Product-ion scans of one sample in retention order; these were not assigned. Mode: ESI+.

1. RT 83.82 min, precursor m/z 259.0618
strong (>30%): 217.0286 240.2818 241.0935 242.0633
medium (5-30%): 156.9462 175.1172 185.0804 216.0095 230.2061 231.2800

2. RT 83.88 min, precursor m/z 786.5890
strong (>30%): 184.0143
medium (5-30%): 726.5237 727.6389 768.7605
weak (<5%): 522.4758 674.7810 698.7953 724.5479 741.1935 744.3245

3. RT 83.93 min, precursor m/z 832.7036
strong (>30%): 184.0357
weak (<5%): 185.1642 355.0696 744.8711 745.6215 773.8752 789.5300 794.7799 814.4821 815.7080

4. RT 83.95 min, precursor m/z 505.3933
strong (>30%): 445.2326 447.1793 487.3342 488.3059 496.7819
medium (5-30%): 429.3521 443.2950 446.0374 462.8726 469.2910

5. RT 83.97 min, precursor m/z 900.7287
strong (>30%): 183.9793 601.5970 603.5674 841.5958 882.7799 883.8234
medium (5-30%): 492.3897 520.5237 621.4805 878.2972

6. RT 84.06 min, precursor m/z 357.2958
strong (>30%): 115.0374
medium (5-30%): 109.0998 123.1152 224.9753 287.0027 314.9214 315.0062 332.9320 339.2332 357.2907

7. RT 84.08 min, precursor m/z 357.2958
strong (>30%): 115.0468 133.0211 227.2523 245.1013 297.1021 339.1248
medium (5-30%): 182.9621 269.1105 299.1606 315.2657

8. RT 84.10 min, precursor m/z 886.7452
strong (>30%): 184.0129 868.7974
medium (5-30%): 185.0045 826.5687 827.6881 849.7686 851.5779 865.7157 869.9103 877.0566

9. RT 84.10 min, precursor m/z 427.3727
strong (>30%): 101.0584 111.0426 129.0528
medium (5-30%): 95.0840 121.1006 139.1096 234.1081 300.9489 312.9176 329.9533

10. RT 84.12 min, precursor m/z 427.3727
strong (>30%): 269.1167
medium (5-30%): 128.9653 287.1879 315.2341 367.1129 409.2867 410.2244
weak (<5%): 110.9663 369.1569 385.1283

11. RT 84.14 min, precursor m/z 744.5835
strong (>30%): 184.0294 603.5981
medium (5-30%): 504.4421 684.1808 684.8074 685.7136 726.5092 727.5673
weak (<5%): 629.8098 701.7256

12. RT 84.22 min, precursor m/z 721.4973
strong (>30%): 184.0224
medium (5-30%): 185.0271 601.9016 661.4697 662.6176 663.4307 678.8635 703.1721 703.7953 704.6749

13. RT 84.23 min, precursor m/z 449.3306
strong (>30%): 137.9985 179.0243 224.9754 265.9805 266.9828 304.9403
medium (5-30%): 149.0209 264.9798 266.0042 267.0047

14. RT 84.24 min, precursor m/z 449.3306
strong (>30%): 389.1306 391.1226 431.3738
medium (5-30%): 141.1638 179.1530 290.3445 291.1918 405.4696 407.1270 432.2819

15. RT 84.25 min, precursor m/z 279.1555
strong (>30%): 149.0212 205.9699 219.0371
medium (5-30%): 95.0844 109.1001 218.9054 222.9742 236.9999 261.1597 261.2149

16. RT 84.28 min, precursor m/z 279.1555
strong (>30%): 167.0537 205.0897 261.2094
medium (5-30%): 84.9325 147.1536 165.0872 177.1154 219.2749 233.1401 235.2190

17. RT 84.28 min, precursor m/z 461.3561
strong (>30%): 149.0213 179.0244 222.9736 223.9746
medium (5-30%): 95.0845 137.9982 161.9982 224.9766 403.2244 459.1827

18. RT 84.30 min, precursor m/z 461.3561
strong (>30%): 401.2852 403.2241 443.2296 444.2739
medium (5-30%): 140.9820 155.0530 289.1220 387.2315 402.1922 405.1980

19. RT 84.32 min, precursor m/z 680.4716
strong (>30%): 620.1269 624.5612 662.4528 663.4086
medium (5-30%): 265.1193 621.3262 622.2041 623.9309 636.4145 638.3167

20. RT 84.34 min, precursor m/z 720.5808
strong (>30%): 184.0161
medium (5-30%): 579.4983 594.4480 702.4362 703.4447
weak (<5%): 593.4845 635.2426 660.3680 661.5095 698.0481

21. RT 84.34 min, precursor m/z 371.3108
strong (>30%): 101.0583 111.0425 116.9664 129.0528 195.0331
medium (5-30%): 133.0841 268.2578 285.0056 285.9021 329.0800

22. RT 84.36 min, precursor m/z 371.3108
strong (>30%): 259.1416
medium (5-30%): 128.9749 146.9365 241.1018 310.9136 353.2422 354.2288 355.0869
weak (<5%): 111.0880 329.1177

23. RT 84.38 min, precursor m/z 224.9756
strong (>30%): 179.0504 207.1395 208.1712
medium (5-30%): 123.0489 152.8641 181.2086 182.1555 186.9909 189.1405 197.2408

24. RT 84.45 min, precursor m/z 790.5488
strong (>30%): 184.0706
medium (5-30%): 128.1052 185.0740
weak (<5%): 124.9984 133.0844 146.9795 164.0067 186.0751 205.9627 649.5005

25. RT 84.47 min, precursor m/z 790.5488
strong (>30%): 591.4708 605.7520 649.6339 730.4393 731.6437 747.4216 773.6366
medium (5-30%): 184.0824 715.6252 772.6664

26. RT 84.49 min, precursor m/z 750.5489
strong (>30%): 184.0706
medium (5-30%): 185.0742 186.0750 387.2841 398.9893 399.9917 400.9910
weak (<5%): 95.0843 124.9980 361.2701

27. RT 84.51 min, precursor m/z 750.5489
strong (>30%): 184.0537 364.2700 390.2427 692.1135 707.6566 732.1874 732.9291 750.5399
medium (5-30%): 185.0964 690.1403

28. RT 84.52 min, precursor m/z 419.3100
strong (>30%): 149.0211 360.8341
medium (5-30%): 109.0996 117.0684 121.0996 135.0788 275.9714 316.9354 318.9647 361.1716

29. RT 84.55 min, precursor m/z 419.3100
strong (>30%): 127.0545 275.1154 293.1657 401.2706
medium (5-30%): 148.9797 274.3295 359.0718 361.1783 377.1102 402.3364

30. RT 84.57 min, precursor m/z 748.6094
strong (>30%): 184.0487
medium (5-30%): 184.9940 364.3409 607.6123 688.5543 705.5999 730.6498 731.5859
weak (<5%): 563.6923 739.7168

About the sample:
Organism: Homo sapiens
Mass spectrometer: LTQ Orbitrap Velos
This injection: material: cultured lung cells, lipid extract; method: lipidomics LC-MS/MS, positive mode, C18 column, LTQ Orbitrap Velos; time: 24 h; extract: MPLEx chloroform/methanol, organic phase (lipids); treatment: mock infection; strain: Calu-3
Project: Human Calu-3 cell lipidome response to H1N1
